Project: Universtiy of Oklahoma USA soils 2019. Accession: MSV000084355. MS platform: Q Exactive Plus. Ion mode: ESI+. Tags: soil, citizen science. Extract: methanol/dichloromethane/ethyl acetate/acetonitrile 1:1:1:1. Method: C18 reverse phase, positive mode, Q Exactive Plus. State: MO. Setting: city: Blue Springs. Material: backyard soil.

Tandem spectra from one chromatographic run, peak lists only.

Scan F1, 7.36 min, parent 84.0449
mass	84.0448	70.8777	61.0074	59.9642	56.0502
rel_int	100	3	1	1	18

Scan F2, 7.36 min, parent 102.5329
mass	88.0236	79.0184	70.0132	56.9655
rel_int	16	43	11	100

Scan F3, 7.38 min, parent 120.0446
mass	120.0451	102.0915	97.0489
rel_int	6	100	6

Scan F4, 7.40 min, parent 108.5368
mass	95.0120	86.0068	67.0547	56.9006
rel_int	13	100	14	9

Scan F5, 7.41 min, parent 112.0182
mass	112.0181	100.0116	98.0075	89.0023	86.0186	77.0134	70.0654	61.0403	56.9655	56.0502	55.0406
rel_int	24	11	74	100	11	28	5	6	23	5	4

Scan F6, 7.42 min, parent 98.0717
mass	98.0716	70.0657	57.0453	56.9655	56.0500
rel_int	100	5	6	78	2

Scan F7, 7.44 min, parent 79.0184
mass	79.0217	71.2987	67.8482	63.9984	62.5098	61.0112	59.6716	59.4332
rel_int	100	7	5	58	5	19	5	6

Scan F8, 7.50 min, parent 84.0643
mass	56.0502	53.9731
rel_int	100	6

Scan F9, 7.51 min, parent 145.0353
mass	145.0353	122.0193	121.9663	103.9561	97.0076	84.9600	62.9297
rel_int	12	35	100	10	5	3	40

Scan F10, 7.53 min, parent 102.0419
mass	88.0236	79.0184	70.0131	56.9655
rel_int	20	43	12	100

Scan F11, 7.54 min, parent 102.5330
mass	88.0235	79.0183	70.8775	70.0130	56.9655
rel_int	28	42	5	11	100

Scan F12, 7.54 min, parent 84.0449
mass	84.0449	62.8952	56.0502
rel_int	100	1	19
